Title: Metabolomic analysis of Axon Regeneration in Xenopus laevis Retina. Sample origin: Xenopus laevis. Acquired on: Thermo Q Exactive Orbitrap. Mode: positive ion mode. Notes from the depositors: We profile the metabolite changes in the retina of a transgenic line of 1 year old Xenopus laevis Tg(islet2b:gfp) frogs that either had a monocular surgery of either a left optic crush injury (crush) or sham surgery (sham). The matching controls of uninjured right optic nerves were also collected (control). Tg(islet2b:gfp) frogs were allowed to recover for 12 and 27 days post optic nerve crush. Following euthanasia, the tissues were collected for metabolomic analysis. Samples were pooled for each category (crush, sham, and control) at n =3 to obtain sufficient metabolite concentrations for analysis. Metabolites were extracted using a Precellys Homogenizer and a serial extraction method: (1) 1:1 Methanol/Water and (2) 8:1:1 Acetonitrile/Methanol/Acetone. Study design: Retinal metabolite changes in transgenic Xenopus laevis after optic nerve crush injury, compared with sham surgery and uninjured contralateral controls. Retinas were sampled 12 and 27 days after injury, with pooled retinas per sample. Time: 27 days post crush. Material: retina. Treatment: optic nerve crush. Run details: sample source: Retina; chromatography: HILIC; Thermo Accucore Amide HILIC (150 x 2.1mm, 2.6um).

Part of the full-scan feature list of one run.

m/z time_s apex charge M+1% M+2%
528.307 228 2.2e5 1 42 -
576.409 228 2.2e5 - - -
184.073 228 2.1e5 - - -
788.615 228 2.1e5 1 61 -
216.195 228 2.0e5 - - -
305.302 228 2.0e5 - - -
718.572 228 1.9e5 1 39 -
879.570 228 1.9e5 - - -
809.587 228 1.8e5 1 68 -
432.279 228 1.6e5 - - -
792.551 228 1.5e5 - - -
555.362 228 1.5e5 - - -
81.394 228 1.5e5 - - -
454.291 228 1.4e5 - - -
346.309 228 1.3e5 - - -
756.551 228 1.3e5 1 67 -
258.278 228 1.2e5 - - -
301.328 228 1.2e5 - - -
385.377 228 1.2e5 - - -
476.305 228 1.2e5 - - -
478.291 228 1.1e5 - - -
837.523 228 1.1e5 - - -
79.990 228 1.1e5 - - -
854.566 228 1.1e5 - - -
881.585 228 1.0e5 - - -
910.555 228 1.0e5 - - -
790.535 228 9.7e4 1 71 -
303.291 229 1.2e5 - - -
908.540 229 1.2e5 1 61 -
764.520 229 1.1e5 1 50 -
96.056 231 3.3e5 - - -
158.153 232 1.1e6 - - -
571.357 232 1.5e5 - - -
97.076 233 6.0e5 - - -
100.110 233 1.3e5 - - -
74.096 233 1.1e5 - - -
184.073 235 2.0e5 - - -
521.342 235 1.4e5 - - -
155.117 236 4.3e5 - - -
360.361 236 4.2e5 - - -
126.128 236 3.4e5 - - -
115.123 236 3.1e5 - - -
144.138 236 3.0e5 - - -
88.112 236 2.8e5 - - -
256.175 236 2.5e5 - - -
344.227 236 2.4e5 - - -
532.383 236 2.2e5 - - -
101.107 236 1.9e5 - - -
124.112 236 1.7e5 - - -
664.461 236 1.6e5 - - -
320.288 236 1.4e5 - - -
325.153 236 1.3e5 - - -
154.072 236 1.3e5 - - -
85.067 237 1.0e5 - - -
124.087 238 1.7e5 - - -
544.338 239 1.0e6 1 33 7
520.338 239 7.0e5 - - -
324.150 239 5.6e5 - - -
524.369 239 4.7e5 1 27 -
570.354 239 4.0e5 - - -
378.197 239 3.7e5 1 23 -
337.239 239 3.3e5 - - -
195.149 239 2.8e5 - - -
546.354 239 2.6e5 1 33 -
269.087 239 2.2e5 - - -
620.435 239 2.1e5 1 32 -
257.302 239 2.1e5 - - -
343.294 239 1.9e5 - - -
836.519 239 1.9e5 - - -
197.114 239 1.8e5 - - -
508.338 239 1.8e5 - - -
316.320 239 1.7e5 - - -
468.307 239 1.7e5 - - -
216.195 239 1.6e5 - - -
492.307 239 1.6e5 1 38 -
488.357 239 1.5e5 - - -
518.322 239 1.5e5 - - -
808.581 239 1.4e5 - - -
171.149 239 1.4e5 - - -
650.394 239 1.3e5 - - -
672.407 239 1.2e5 - - -
368.424 239 1.2e5 - - -
294.226 239 1.1e5 - - -
708.487 239 1.1e5 - - -
210.159 239 1.1e5 - - -
839.538 239 9.8e4 - - -
118.123 240 1.2e6 - - -
137.045 243 5.8e5 - - -
83.056 243 2.2e5 - - -
233.174 243 2.0e5 - - -
180.058 243 1.6e5 - - -
226.128 243 9.7e4 - - -
182.103 244 1.9e5 - - -
97.076 245 7.9e5 - - -
250.200 245 5.5e5 - - -
77.071 245 1.4e5 - - -
143.081 245 1.2e5 - - -
72.081 246 7.2e5 - - -
222.169 247 6.8e5 - - -
212.149 247 4.8e5 - - -
101.071 247 3.8e5 - - -
195.122 247 3.3e5 - - -
173.107 247 1.5e5 - - -
204.186 247 1.3e5 - - -
94.053 247 1.2e5 - - -
164.091 247 1.0e5 - - -
97.076 248 1.1e6 1 7 -
130.159 248 6.2e5 - - -
91.113 248 6.2e5 - - -
143.118 248 5.4e5 - - -
139.123 248 4.9e5 - - -
316.211 248 4.1e5 - - -
300.201 248 3.7e5 - - -
182.190 248 3.7e5 - - -
308.242 248 3.6e5 1 19 -
127.123 248 3.2e5 - - -
146.117 248 3.2e5 - - -
268.211 248 2.9e5 - - -
251.184 248 2.9e5 - - -
133.076 248 2.7e5 - - -
388.253 248 2.3e5 - - -
193.133 248 2.1e5 - - -
148.096 248 2.1e5 - - -
99.092 248 2.1e5 - - -
315.263 248 1.9e5 - - -
114.066 248 1.8e5 - - -
282.315 248 1.6e5 - - -
153.138 248 1.4e5 - - -
345.310 248 1.4e5 - - -
96.058 248 1.3e5 - - -
286.309 248 1.2e5 - - -
178.122 248 1.2e5 - - -
186.148 248 1.2e5 - - -
103.125 248 1.2e5 - - -
184.073 248 1.1e5 - - -
126.110 248 1.1e5 - - -
270.314 248 1.1e5 - - -
130.086 248 1.0e5 - - -
440.266 248 1.0e5 - - -
191.154 248 1.0e5 - - -
136.061 249 9.8e4 - - -
278.232 250 1.3e5 - - -
184.144 251 1.0e5 - - -
83.070 252 1.5e5 - - -
134.081 252 9.8e4 - - -
120.055 253 3.0e5 - - -
125.107 254 1.2e6 - - -
352.181 254 6.4e5 1 27 -
240.180 254 5.3e5 - - -
141.102 254 3.7e5 - - -
198.097 254 3.6e5 - - -
182.128 254 3.3e5 - - -
135.114 254 2.9e5 - - -
296.242 254 2.7e5 - - -
170.128 254 2.4e5 - - -
295.128 254 2.3e5 - - -
159.112 254 2.3e5 - - -
317.279 254 2.1e5 - - -
172.169 254 2.0e5 - - -
127.086 254 1.6e5 - - -
206.174 254 1.5e5 - - -
166.122 254 1.4e5 - - -
83.071 254 1.4e5 - - -
178.143 254 1.3e5 - - -
109.076 254 1.1e5 - - -
224.185 254 1.0e5 - - -
152.107 254 9.9e4 - - -
457.293 254 9.7e4 - - -
83.056 255 2.3e5 - - -
79.030 257 1.7e5 - - -
87.056 257 1.5e5 - - -
67.030 257 1.3e5 - - -
114.091 258 1.2e5 - - -
119.126 260 1.0e6 - - -
86.097 260 9.3e5 - - -
85.076 260 2.6e5 - - -
115.087 260 2.3e5 - - -
439.328 260 1.5e5 - - -
311.245 260 1.5e5 - - -
296.209 261 6.4e5 1 16 36
168.113 261 4.5e5 - - -
338.148 261 2.6e5 - - -
160.133 261 2.5e5 - - -
322.240 261 2.1e5 - - -
284.206 261 1.6e5 - - -
212.152 261 1.4e5 - - -
130.122 261 1.4e5 - - -
139.086 261 1.1e5 - - -
94.065 262 4.6e5 - - -
80.050 263 3.1e5 1 9 -
100.039 263 2.4e5 - - -
134.081 263 1.8e5 - - -
427.244 263 1.5e5 - - -
82.042 263 1.2e5 - - -
71.024 265 6.0e5 - - -
136.050 265 3.9e5 - - -
122.096 265 3.5e5 1 11 -
122.081 265 2.5e5 - - -
136.112 265 1.8e5 - - -
149.082 265 1.4e5 - - -
79.042 265 1.1e5 - - -
104.071 265 1.0e5 - - -
156.138 266 1.4e5 - - -
117.113 268 6.5e5 - - -
254.159 268 5.6e5 1 12 -
131.081 268 3.7e5 - - -
135.091 268 2.3e5 - - -
169.133 268 1.7e5 - - -
89.079 268 1.5e5 - - -
402.232 268 9.8e4 - - -
337.145 269 1.3e6 - - -
129.102 269 1.0e6 1 6 -
100.087 269 8.4e5 1 7 -
168.126 269 4.8e5 - - -
212.137 269 1.8e5 - - -
170.123 269 1.8e5 - - -
224.175 269 1.1e5 - - -
171.112 269 1.0e5 - - -
140.094 269 9.9e4 - - -
336.273 269 9.8e4 - - -
199.001 270 1.4e5 - - -
98.043 271 1.4e5 - - -
278.066 272 3.5e5 2 39 -
221.169 272 1.5e5 - - -
165.050 272 1.5e5 - - -
441.331 272 1.4e5 - - -
384.771 272 1.2e5 2 63 -
210.127 272 1.1e5 - - -
236.129 272 1.1e5 - - -
521.333 273 3.8e5 - - -
243.182 273 2.4e5 2 32 -
206.077 273 1.1e5 - - -
210.138 273 1.0e5 - - -
160.096 274 1.8e5 - - -
420.330 274 1.2e5 - - -
208.117 275 3.8e5 - - -
178.107 275 1.8e5 - - -
206.102 275 1.5e5 - - -
134.081 275 1.4e5 - - -
176.091 275 1.1e5 - - -
196.003 278 7.5e5 1 6 -
485.357 278 4.6e5 1 30 -
302.195 278 4.2e5 - - -
157.097 278 3.3e5 - - -
222.054 278 3.1e5 - - -
273.166 278 2.5e5 - - -
322.221 278 2.0e5 - - -
205.097 278 1.8e5 - - -
523.330 278 1.6e5 - - -
522.337 278 1.5e5 - - -
248.221 278 1.4e5 - - -
212.985 278 1.2e5 - - -
183.162 278 1.1e5 - - -
256.024 278 1.1e5 - - -
499.372 278 1.0e5 - - -
125.071 278 1.0e5 - - -
241.049 279 7.9e5 1 11 -
116.107 279 3.9e5 1 9 -
181.028 279 3.1e5 - - -
237.030 279 2.1e5 - - -
225.071 279 1.8e5 - - -
200.022 279 1.5e5 - - -
124.097 281 2.0e5 - - -
166.086 282 4.5e5 - - -
168.123 282 1.7e5 - - -
260.043 284 1.2e5 - - -
90.092 285 7.2e5 1 6 -
79.990 285 6.5e5 - - -
75.094 285 1.3e5 - - -
83.056 287 1.7e5 - - -
82.066 287 1.3e5 - - -
134.081 290 1.5e5 - - -
132.080 290 1.3e5 - - -
83.053 290 1.2e5 - - -
134.117 291 5.2e5 1 8 -
278.066 291 2.9e5 - - -
120.102 291 1.8e5 - - -
210.169 291 1.3e5 - - -
146.980 292 3.7e5 - - -
105.104 295 1.0e5 - - -
132.102 298 1.1e6 1 8 -
137.118 298 1.0e6 1 18 10
130.097 298 1.8e5 - - -
258.169 298 1.3e5 - - -
138.125 298 1.2e5 - - -
83.062 299 1.8e5 - - -
203.995 301 1.9e5 - - -
132.003 304 1.3e5 - - -
121.016 305 3.3e5 - - -
90.977 308 2.2e5 - - -
84.058 308 1.3e5 - - -
121.974 310 3.4e5 - - -
196.144 310 3.1e5 - - -
278.066 310 2.7e5 2 48 -
146.018 310 2.2e5 - - -
233.078 310 1.7e5 - - -
318.291 310 1.5e5 - - -
223.112 310 1.4e5 - - -
352.182 310 1.4e5 1 26 -
265.111 310 1.2e5 - - -
106.039 310 1.1e5 - - -
131.081 310 1.0e5 - - -
166.107 311 1.2e6 1 4 -
182.086 311 9.2e5 - - -
217.104 311 8.5e5 1 7 -
273.167 311 7.8e5 1 13 -
158.964 311 7.0e5 - - -
146.980 311 6.4e5 - - -
172.979 311 6.1e5 - - -
215.125 311 6.1e5 1 9 -
80.948 311 5.4e5 - - -
196.206 311 5.3e5 1 11 -
130.159 311 5.3e5 - - -
182.190 311 4.9e5 1 10 -
256.299 311 4.8e5 1 19 -
114.128 311 4.7e5 - - -
255.156 311 4.1e5 1 14 -
164.128 311 3.8e5 - - -
118.086 311 3.6e5 - - -
332.330 311 3.6e5 1 25 -
304.299 311 3.2e5 - - -
298.310 311 2.9e5 1 20 -
114.111 311 2.9e5 - - -
106.951 311 2.8e5 - - -
157.097 311 2.2e5 - - -
313.198 311 2.1e5 1 20 -
173.078 311 2.1e5 - - -
141.102 311 2.0e5 - - -
96.922 311 2.0e5 - - -
144.102 311 2.0e5 - - -
216.922 311 1.9e5 - - -
146.117 311 1.8e5 - - -
300.325 311 1.7e5 1 23 -
242.925 311 1.6e5 - - -
174.938 311 1.4e5 - - -
192.123 311 1.4e5 - - -
261.130 311 1.4e5 - - -
188.953 311 1.3e5 - - -
186.995 311 1.2e5 - - -
276.141 311 1.1e5 - - -
194.128 311 1.1e5 - - -
120.966 311 1.1e5 - - -
230.938 311 1.0e5 - - -
305.156 311 9.7e4 - - -
95.061 314 1.1e6 - - -
81.045 314 1.1e6 - - -
90.977 316 7.8e5 - - -
132.003 316 5.8e5 - - -
158.964 316 5.8e5 - - -
240.966 316 3.2e5 1 6 -
158.964 320 2.4e5 - - -
90.977 321 2.9e5 - - -
102.128 322 5.6e5 - - -
104.107 326 1.2e6 1 1 -
226.951 328 6.1e5 1 3 -
158.964 328 3.0e5 - - -
210.133 328 2.5e5 - - -
217.104 328 2.0e5 - - -
204.226 328 1.7e5 1 6 -
308.953 328 1.4e5 1 4 -
215.125 328 1.3e5 - - -
199.990 328 1.3e5 - - -
81.045 328 1.2e5 - - -
294.938 328 9.9e4 1 5 -
74.096 328 9.8e4 - - -
105.110 330 4.5e5 1 4 -
90.977 330 1.7e5 - - -
313.197 330 1.1e5 - - -
74.097 336 9.8e5 - - -
104.107 340 1.1e6 - - -
74.097 340 7.2e5 - - -
226.951 340 1.1e5 - - -
74.097 341 6.9e5 - - -
79.990 341 1.4e5 - - -
104.107 345 4.8e5 - - -
105.042 351 2.8e5 - - -
284.330 356 4.1e5 1 21 2
232.115 356 2.2e5 1 9 -
74.097 356 2.1e5 1 5 -
83.061 356 9.9e4 - - -
232.115 367 2.2e5 1 9 -
104.107 367 1.5e5 - - -
104.107 370 7.6e5 1 6 -
284.330 370 4.6e5 1 19 2
74.097 370 2.0e5 - - -
284.330 377 4.2e5 1 21 2
232.115 377 2.8e5 1 9 -
113.107 377 1.2e5 1 8 -
86.097 381 1.3e5 1 5 -
102.092 381 1.3e5 1 5 -
83.061 381 9.7e4 1 4 -
113.107 382 1.2e5 1 7 -
104.107 383 7.5e5 1 0 -
105.042 383 7.3e5 1 7 -
284.330 383 3.8e5 1 20 2
232.115 383 2.0e5 1 9 -
284.330 394 3.7e5 1 19 -
104.107 394 2.9e5 1 9 -
232.115 394 2.0e5 1 9 -
113.107 394 1.3e5 1 8 -
